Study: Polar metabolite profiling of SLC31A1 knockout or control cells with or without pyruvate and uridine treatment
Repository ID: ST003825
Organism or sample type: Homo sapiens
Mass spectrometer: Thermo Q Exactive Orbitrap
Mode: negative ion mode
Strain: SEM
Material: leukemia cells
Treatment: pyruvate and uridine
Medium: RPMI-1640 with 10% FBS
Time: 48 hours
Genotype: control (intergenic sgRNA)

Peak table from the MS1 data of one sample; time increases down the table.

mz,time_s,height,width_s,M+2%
299.041,659,2.4e5,11,-
289.057,659,7.9e4,14,-
144.030,659,7.8e4,26,-
171.066,659,6.9e4,20,-
263.041,660,2.3e5,24,-
88.988,660,1.0e6,12,-
281.052,660,2.8e5,53,-
505.084,660,2.0e5,14,-
187.025,660,9.4e4,23,-
310.989,660,8.9e4,46,-
355.052,661,8.9e4,26,-
71.014,662,2.6e5,20,-
452.077,662,1.2e5,15,-
129.039,662,8.1e4,18,-
139.994,662,6.9e4,6,-
433.062,663,1.7e5,21,-
197.977,663,2.5e5,11,-
153.990,663,1.8e5,29,-
479.105,663,1.5e5,32,-
177.041,663,1.1e5,41,-
172.958,663,7.9e4,8,-
128.007,663,7.2e4,8,-
119.035,665,1.9e5,8,-
557.082,665,1.8e5,16,-
119.003,665,1.0e5,8,-
199.171,665,9.3e4,46,-
435.115,665,7.7e4,31,-
229.036,665,7.6e4,8,-
421.042,665,7.5e4,17,-
303.084,666,3.0e5,10,-
285.073,666,1.0e5,12,-
88.988,666,1.1e6,5,-
334.011,666,1.0e6,9,-
246.990,666,4.0e5,6,-
72.993,666,3.7e5,12,-
343.031,666,3.4e5,17,-
263.022,666,2.7e5,10,-
291.017,666,2.6e5,12,-
391.033,666,2.0e5,5,-
206.031,666,1.6e5,17,-
130.051,666,1.3e5,60,-
295.031,666,1.3e5,8,-
365.018,666,1.1e5,8,-
368.978,666,1.1e5,12,-
159.030,666,9.9e4,18,-
303.017,666,9.5e4,4,-
239.004,666,9.5e4,20,-
138.986,666,8.7e4,34,-
290.021,666,8.7e4,12,-
205.035,666,8.0e4,9,-
112.004,666,7.4e4,15,-
280.961,666,7.0e4,9,-
245.994,668,9.9e4,7,-
184.986,668,3.1e5,12,-
197.996,668,2.5e5,18,-
119.003,668,1.3e5,11,-
160.025,668,9.5e4,23,-
152.035,668,7.6e4,14,-
115.040,668,7.2e4,15,-
130.015,668,7.0e4,14,-
149.009,669,7.9e5,14,-
235.046,669,2.1e5,15,-
78.959,669,1.9e5,17,-
337.049,669,1.4e5,11,-
231.051,669,8.5e4,6,-
257.030,669,7.9e4,21,-
96.970,671,1.1e6,89,-
265.057,671,3.1e5,13,-
335.062,671,1.5e5,28,-
404.028,671,8.4e4,22,-
174.041,671,8.4e4,40,-
426.070,672,3.2e5,26,-
88.988,673,1.1e6,6,-
610.037,673,1.4e5,11,-
541.085,673,1.3e5,22,-
322.045,673,1.2e5,14,-
523.074,673,1.1e5,18,-
168.981,673,1.0e5,8,-
558.115,673,9.6e4,12,-
129.039,673,8.6e4,21,-
404.016,673,8.4e4,13,-
120.045,673,7.1e4,11,-
291.053,674,1.5e5,20,-
395.027,674,1.2e5,10,-
483.044,674,3.4e5,8,-
197.977,674,2.7e5,8,-
172.958,674,1.3e5,8,-
482.047,674,9.1e4,6,-
199.008,674,8.7e4,14,-
149.046,674,8.2e4,25,-
365.037,675,1.4e5,14,-
89.024,676,8.2e5,188,-
365.036,676,2.5e5,14,-
403.015,676,2.5e5,15,-
153.990,676,2.0e5,9,-
135.025,676,1.9e5,8,-
495.044,676,1.5e5,6,-
232.010,676,1.4e5,3,-
408.059,676,1.1e5,43,-
115.076,676,9.8e4,40,-
179.020,676,8.9e4,18,-
154.048,676,8.4e4,34,-
285.025,677,6.6e5,12,-
241.035,677,1.1e5,22,-
279.036,679,1.4e6,11,-
105.019,679,1.2e6,66,-
193.036,679,4.0e5,12,-
197.995,679,2.7e5,21,-
154.003,679,2.2e5,26,-
439.035,679,2.1e5,8,-
410.103,679,1.7e5,26,-
425.073,679,1.1e5,17,-
188.020,679,1.0e5,25,-
151.051,679,1.0e5,32,-
744.087,679,7.2e4,8,-
134.988,679,7.1e4,11,-
439.032,680,9.9e4,6,-
87.009,680,8.9e5,6,-
100.988,680,7.4e5,5,-
426.057,680,6.6e5,15,-
424.043,680,5.3e5,8,-
337.022,680,3.8e5,6,-
485.059,680,3.4e5,6,-
71.014,680,2.3e5,205,-
127.999,680,1.8e5,54,-
134.047,680,1.1e5,41,-
345.059,680,9.8e4,13,-
157.015,680,9.7e4,21,-
497.060,680,8.9e4,5,-
165.067,680,8.5e4,38,-
643.120,680,8.1e4,16,-
381.079,680,8.1e4,14,-
475.056,680,7.8e4,9,-
134.025,680,7.4e4,46,-
484.063,681,7.8e4,6,-
301.021,682,2.8e5,15,-
336.058,682,2.0e5,8,-
443.013,682,1.3e5,10,-
399.058,682,1.2e5,23,-
417.052,682,1.1e5,9,-
171.103,682,9.5e4,58,-
293.176,682,9.1e4,9,-
165.097,682,8.5e4,18,-
152.035,682,7.0e4,9,-
441.050,683,4.0e5,13,-
428.058,683,2.6e5,12,-
135.056,683,2.0e5,67,-
375.058,683,8.5e4,32,-
439.022,683,8.4e4,11,-
426.061,684,2.5e5,11,-
340.982,684,2.3e5,15,-
112.988,685,3.5e5,26,-
321.008,685,2.7e5,16,35
362.085,685,2.7e5,14,-
254.991,685,2.5e5,12,-
136.040,685,2.3e5,424,-
129.969,685,1.3e5,11,-
365.017,685,1.2e5,11,-
148.033,685,1.1e5,31,-
137.036,685,1.1e5,6,-
186.965,685,1.0e5,18,-
130.966,685,9.9e4,12,-
164.984,685,9.5e4,14,-
144.946,685,9.2e4,9,-
88.979,685,8.9e4,9,-
149.954,685,8.6e4,15,-
651.078,685,8.3e4,9,-
227.021,685,7.8e4,11,-
89.991,686,1.5e6,15,-
128.968,686,7.2e5,14,-
290.948,686,4.2e5,11,14
322.971,686,3.5e5,10,-
197.977,686,3.4e5,20,-
110.970,686,2.7e5,18,-
200.953,686,2.6e5,11,-
89.011,686,1.9e5,9,-
222.936,686,1.7e5,10,-
245.011,686,1.6e5,9,-
410.991,686,1.6e5,13,24
201.041,686,1.6e5,23,-
187.025,686,1.4e5,15,-
338.967,686,1.2e5,14,-
320.994,686,1.2e5,9,-
161.026,686,1.1e5,11,-
299.917,686,9.8e4,10,-
531.033,686,8.8e4,11,-
115.040,686,8.8e4,31,-
112.004,686,8.6e4,6,-
306.015,688,1.2e6,9,-
304.996,688,6.6e5,11,-
263.022,688,3.7e5,11,-
221.939,688,1.7e5,12,-
300.914,688,8.9e4,10,-
148.955,688,1.4e6,14,-
409.044,688,8.8e5,23,-
90.992,688,6.5e5,15,-
88.985,688,5.4e5,12,-
88.991,688,5.0e5,9,-
88.985,688,4.7e5,9,-
132.995,688,3.0e5,11,-
215.056,688,2.8e5,17,-
88.965,688,2.7e5,9,-
89.010,688,2.6e5,15,-
245.030,688,2.5e5,19,-
364.053,688,2.5e5,15,-
408.047,688,2.3e5,21,-
235.027,688,2.2e5,15,-
204.980,688,1.9e5,12,-
265.020,688,1.8e5,10,-
202.942,688,1.5e5,14,-
155.035,688,1.4e5,23,-
222.944,688,1.1e5,8,-
286.919,688,1.1e5,9,-
161.046,688,1.0e5,12,-
278.015,688,8.4e4,11,-
234.030,688,8.3e4,8,-
108.045,688,8.2e4,9,-
170.995,688,7.5e4,11,-
203.983,688,7.3e4,9,-
88.982,688,7.3e4,11,-
251.077,688,7.2e4,15,-
298.917,689,1.4e6,9,-
204.999,689,1.4e6,14,-
233.011,689,2.7e5,12,-
304.000,689,2.3e5,9,-
221.944,689,1.7e5,16,-
261.006,689,1.7e5,12,-
418.959,689,1.6e5,12,-
116.983,689,1.5e5,28,-
154.947,689,1.4e5,8,-
88.993,689,1.4e5,11,-
467.085,689,1.2e5,39,-
273.006,689,1.1e5,16,-
226.932,689,1.1e5,6,-
150.002,689,1.1e5,51,-
292.068,689,1.0e5,25,-
262.025,689,9.7e4,11,-
174.041,689,9.6e4,21,-
289.001,689,8.9e4,11,-
269.015,689,8.6e4,20,-
201.052,689,8.3e4,14,-
200.965,691,1.6e5,18,-
166.975,691,1.5e5,12,-
588.076,691,1.3e5,9,-
305.063,691,9.2e4,20,-
115.076,691,8.0e4,6,-
296.026,691,7.7e4,11,-
259.007,691,6.9e4,9,-
203.020,692,8.7e5,17,-
88.992,692,1.7e5,9,-
197.912,692,1.3e5,11,-
277.018,692,1.1e5,18,-
171.988,692,8.2e4,15,-
288.950,694,1.5e5,36,-
198.060,694,1.4e5,41,-
365.073,694,1.4e5,64,-
611.151,694,1.2e5,13,-
231.051,694,9.7e4,18,-
538.085,694,8.4e4,18,-
185.009,694,7.3e4,14,-
210.973,696,2.4e5,25,-
363.093,696,1.8e5,13,-
235.010,696,1.6e5,13,-
471.100,696,1.5e5,14,-
86.025,696,8.8e4,20,-
159.030,696,7.7e4,6,-
441.089,696,7.6e4,20,-
411.079,696,7.0e4,23,-
153.990,697,2.1e5,15,-
617.156,697,1.8e5,11,-
200.998,697,1.6e5,66,-
187.025,697,1.6e5,12,-
89.010,697,1.2e5,8,-
611.113,697,9.0e4,17,-
424.054,697,7.6e4,12,-
152.035,697,7.0e4,9,-
96.960,699,1.4e6,6,-
186.005,699,6.7e5,15,-
425.095,699,4.0e5,40,-
142.015,699,3.1e5,20,-
248.973,699,2.1e5,21,-
312.008,699,1.8e5,41,-
281.015,699,1.0e5,3,-
406.044,699,8.4e4,33,-
143.035,699,8.4e4,14,-
84.009,699,8.0e4,23,-
261.073,699,8.0e4,9,-
397.042,699,7.0e4,29,-
439.054,700,5.9e5,11,-
272.041,700,1.8e5,11,-
393.048,700,8.3e4,28,-
313.004,700,6.4e5,46,-
118.942,700,1.2e5,11,-
194.928,700,1.0e5,8,-
129.039,700,8.7e4,14,-
449.058,700,8.5e4,6,-
306.998,700,8.4e4,9,-
328.980,700,8.0e4,12,-
129.092,700,7.6e4,12,-
304.982,701,7.2e4,7,-
308.979,702,2.6e5,20,-
231.015,702,2.3e5,20,-
438.058,702,2.0e5,10,-
215.978,702,1.6e5,17,-
511.075,702,1.4e5,18,-
98.956,702,8.3e4,8,-
390.036,702,7.8e4,21,-
154.050,702,7.2e4,6,-
181.992,702,6.9e4,8,-
345.047,702,6.9e4,17,-
293.052,703,3.6e5,18,-
512.096,703,1.1e5,20,-
351.038,703,6.9e5,9,-
513.091,703,6.3e5,13,-
124.017,703,6.2e5,14,-
217.036,703,4.7e5,18,-
365.037,703,3.6e5,14,-
151.994,703,3.5e5,47,-
391.033,703,2.6e5,25,-
320.063,703,1.3e5,18,-
467.068,703,1.1e5,13,-
493.084,703,7.4e4,11,-
465.069,703,7.3e4,9,-
227.202,703,7.3e4,6,-
125.024,705,3.6e5,21,-
350.042,705,2.0e5,9,-
504.931,705,1.6e5,15,-
512.094,705,1.5e5,11,-
251.962,705,1.2e5,15,-
448.078,705,8.8e4,24,-
461.094,705,8.5e4,38,-
215.020,705,8.0e4,8,-
168.012,705,7.5e4,9,-
197.975,706,7.9e5,14,-
482.961,706,5.6e5,15,-
153.989,706,5.2e5,15,-
449.076,706,3.2e5,18,-
123.009,706,2.9e5,24,-
233.030,706,2.6e5,17,-
318.047,706,2.5e5,35,-
362.085,706,2.4e5,13,-
214.985,706,2.4e5,17,-
154.047,706,2.1e5,9,-
347.026,706,1.9e5,12,-
123.056,706,1.1e5,38,-
114.020,706,1.1e5,58,-
199.008,706,1.0e5,25,-
120.999,706,9.8e4,11,-
491.105,706,8.8e4,52,-
338.045,706,7.9e4,14,-
153.019,706,7.6e4,6,-
350.976,706,7.6e4,6,-
229.036,706,7.0e4,17,-
87.009,708,6.7e5,9,-
261.025,708,1.8e5,11,-
137.024,708,1.3e5,175,-
379.069,708,1.0e5,8,-
172.025,708,9.7e4,12,-
382.966,708,8.5e4,6,-
424.082,708,7.7e4,5,-
198.058,709,2.5e5,11,-
154.985,709,2.2e5,17,-
229.959,709,1.8e5,14,-
123.994,709,1.3e5,6,-
347.062,709,1.2e5,20,-
449.093,709,8.4e4,11,-
197.914,711,6.6e5,12,-
244.046,711,4.7e5,11,-
212.989,711,3.7e5,15,-
98.490,711,2.8e5,15,-
198.014,711,2.2e5,12,-
154.007,711,2.0e5,8,-
153.985,711,1.5e5,14,-
305.064,711,1.3e5,4,-
444.022,711,1.0e5,11,-
124.987,711,9.8e4,8,-
362.052,711,9.4e4,17,-
290.968,711,8.8e4,9,-
239.020,711,8.6e4,8,-
280.983,711,8.0e4,9,-
377.053,711,7.9e4,5,-
413.094,711,7.6e4,6,-
418.963,711,7.3e4,9,-
294.994,712,2.1e5,11,-
419.084,712,1.1e5,15,-
198.986,712,1.3e6,17,-
151.994,712,1.1e6,15,73
110.991,712,7.5e5,18,-
107.991,712,3.3e5,17,-
138.986,712,3.2e5,18,-
351.058,712,2.7e5,11,-
390.982,712,1.4e5,29,-
495.080,712,1.3e5,16,-
121.041,712,9.9e4,385,-
463.987,712,8.5e4,14,-
539.068,712,8.4e4,5,-
137.998,712,8.2e4,9,-
302.984,712,8.0e4,6,-
410.960,712,6.9e4,5,-
197.979,714,1.2e6,9,-
